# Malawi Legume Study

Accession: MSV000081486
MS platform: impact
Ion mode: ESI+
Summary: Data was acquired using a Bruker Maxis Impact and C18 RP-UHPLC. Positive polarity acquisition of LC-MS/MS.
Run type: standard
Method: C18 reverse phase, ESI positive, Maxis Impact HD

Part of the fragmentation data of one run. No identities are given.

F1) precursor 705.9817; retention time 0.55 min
m/e:
197.955,351.959,432.995,561.998,582.014,602.025,622.024,638.273,639.345,644.009,645.013,646.042,685.973,705.987
int:
6,9,6,7,8,44,8,6,5,100,8,5,8,55

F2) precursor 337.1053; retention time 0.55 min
m/e:
144.976,173.032,201.010,208.956,220.046,236.879,238.884,276.871,288.986,294.900,315.860,325.060,327.000,337.107
int:
7,8,14,9,8,9,8,6,7,9,9,8,8,100

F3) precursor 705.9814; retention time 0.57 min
m/e:
290.912,291.944,522.034,528.658,562.004,577.957,586.820,602.028,622.022,643.941,644.010,644.934,645.006,705.985
int:
4,3,3,4,5,4,3,7,6,11,100,3,10,33

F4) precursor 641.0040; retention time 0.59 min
m/e:
168.005,214.973,221.934,286.939,317.996,339.169,371.978,452.796,459.977,492.854,570.253,602.018,622.044,641.004
int:
12,14,17,18,14,15,14,13,12,12,14,79,14,100

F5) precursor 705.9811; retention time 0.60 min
m/e:
209.077,328.964,337.112,385.238,389.984,601.978,602.031,622.022,641.003,644.010,645.018,646.011,656.582,705.984
int:
3,3,4,2,2,3,10,4,4,100,14,7,3,42

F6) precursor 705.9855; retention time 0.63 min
m/e:
188.994,243.088,377.005,540.008,593.517,602.020,609.924,622.040,640.993,643.932,644.010,645.011,646.029,705.980
int:
9,7,8,16,8,48,9,13,8,10,100,8,12,70

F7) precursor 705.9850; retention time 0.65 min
m/e:
88.112,185.956,248.980,277.928,518.013,582.015,602.002,622.030,644.008,645.004,646.022,646.759,685.983,705.984
int:
5,6,6,5,5,10,7,10,100,15,5,5,6,54

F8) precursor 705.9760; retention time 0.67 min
m/e:
84.958,173.016,292.007,339.938,582.015,602.019,622.030,633.177,643.900,644.012,645.013,685.975,703.971,705.978
int:
6,6,5,6,10,22,10,5,6,100,12,6,7,61

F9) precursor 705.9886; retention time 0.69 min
m/e:
204.972,205.044,435.976,452.353,501.948,540.012,602.029,621.982,623.547,644.008,645.012,645.599,685.982,705.981
int:
3,3,3,4,3,5,14,6,3,100,12,3,3,49

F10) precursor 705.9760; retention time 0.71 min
m/e:
228.914,273.016,334.922,382.835,415.974,518.022,542.002,544.244,597.970,602.022,603.044,644.005,645.022,705.978
int:
4,4,4,4,6,9,14,4,6,20,8,100,20,67

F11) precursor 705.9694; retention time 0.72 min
m/e:
84.080,240.023,337.107,396.982,517.963,601.959,602.020,622.029,643.935,644.011,645.010,677.993,685.981,686.985
int:
3,3,3,4,3,4,6,5,8,100,12,4,5,4

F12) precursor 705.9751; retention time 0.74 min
m/e:
244.934,308.958,355.014,452.888,521.951,582.015,596.234,602.019,622.025,643.872,644.009,645.027,702.946,705.979
int:
4,3,3,3,3,4,4,10,5,4,100,11,3,42

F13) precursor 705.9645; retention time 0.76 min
m/e:
84.959,225.972,338.094,392.016,540.873,577.994,602.024,603.023,643.885,644.012,644.946,645.015,646.022,686.996
int:
5,3,3,5,3,4,15,5,4,100,4,22,4,3

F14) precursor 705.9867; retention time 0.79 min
m/e:
84.958,86.096,212.227,232.921,397.010,432.893,602.015,603.050,622.032,641.004,644.010,645.016,686.002,705.981
int:
9,5,5,7,4,5,25,7,8,7,100,9,7,49

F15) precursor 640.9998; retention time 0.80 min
m/e:
212.911,246.922,290.002,443.200,521.991,537.998,540.017,541.999,601.958,602.026,603.029,622.010,630.989,641.000
int:
9,8,8,8,9,9,7,11,8,69,13,7,7,100

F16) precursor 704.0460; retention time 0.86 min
m/e:
167.936,297.941,351.961,371.966,379.177,397.345,562.006,602.023,622.031,641.499,644.005,645.000,651.021,660.889
int:
7,9,7,9,8,9,8,33,13,13,100,7,7,8

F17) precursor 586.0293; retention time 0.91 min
m/e:
243.938,249.940,287.948,290.862,290.923,315.011,331.957,367.861,392.057,441.029,492.833,552.418,558.018,559.014
int:
34,25,24,30,29,26,68,38,27,39,33,39,100,33

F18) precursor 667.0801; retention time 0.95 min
m/e:
122.994,229.917,290.923,353.956,393.978,540.011,602.018,621.042,621.913,622.032,623.032,624.036,641.510,643.013
int:
4,4,5,4,4,8,6,4,7,100,22,13,6,5

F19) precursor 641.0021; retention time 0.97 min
m/e:
227.964,309.953,331.946,371.976,391.169,393.973,517.992,581.964,582.006,597.958,602.019,603.039,603.203,641.000
int:
10,10,9,12,11,10,11,11,12,11,75,23,11,100

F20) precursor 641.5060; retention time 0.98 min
m/e:
246.921,262.117,263.948,285.977,307.997,408.751,440.978,540.021,557.997,562.013,582.020,602.024,622.029,641.500
int:
17,9,11,9,13,14,9,13,9,12,15,100,15,33

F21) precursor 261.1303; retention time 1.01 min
m/e:
104.053,132.964,170.999,177.005,201.041,231.014,235.095,237.032,256.956,261.129
int:
6,6,5,6,8,7,6,14,8,100

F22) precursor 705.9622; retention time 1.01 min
m/e:
267.952,287.980,406.048,518.003,577.079,602.020,603.019,622.013,622.047,641.000,643.933,644.013,645.011,650.020
int:
6,6,6,9,7,39,10,7,9,11,7,100,13,6

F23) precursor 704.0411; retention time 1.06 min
m/e:
149.062,370.020,390.032,393.976,450.844,597.958,601.878,602.021,603.020,643.863,643.951,644.012,645.013,685.973
int:
7,7,6,8,8,9,10,19,8,8,7,100,27,7

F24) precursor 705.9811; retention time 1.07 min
m/e:
158.987,171.978,289.978,349.423,449.065,518.012,562.008,602.029,622.026,643.940,644.010,645.007,645.882,705.974
int:
5,4,4,5,4,5,5,13,7,5,100,23,4,64

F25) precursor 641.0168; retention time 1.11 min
m/e:
254.935,271.945,272.049,288.271,311.946,461.988,510.023,518.008,539.999,562.018,582.012,601.104,602.020,615.389
int:
9,10,8,9,12,9,8,17,9,11,18,9,100,9

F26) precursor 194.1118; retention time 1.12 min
m/e:
81.069,83.020,135.043,136.948,138.998,154.903,165.111,172.977
int:
52,46,100,78,61,43,61,41

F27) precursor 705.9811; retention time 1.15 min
m/e:
336.957,455.983,477.985,518.000,582.013,602.034,603.016,622.036,643.925,644.010,645.005,645.999,685.984,705.976
int:
7,12,7,9,8,23,17,7,9,100,10,7,8,58

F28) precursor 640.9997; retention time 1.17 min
m/e:
208.966,329.005,336.951,518.002,541.940,577.953,581.776,582.008,597.599,602.027,604.832,617.966,637.969,641.001
int:
4,8,5,6,4,4,4,9,4,42,4,5,5,100

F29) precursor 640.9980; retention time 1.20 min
m/e:
353.957,394.462,435.989,455.992,458.902,459.978,518.001,568.061,582.012,583.025,602.018,603.025,637.980,641.003
int:
6,6,6,12,5,6,9,5,8,5,47,7,15,100

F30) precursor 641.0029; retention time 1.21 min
m/e:
246.924,251.965,290.931,305.972,309.955,397.960,413.984,517.999,538.000,540.010,582.005,602.021,603.039,641.004
int:
8,4,6,4,6,5,5,5,5,5,5,24,8,100
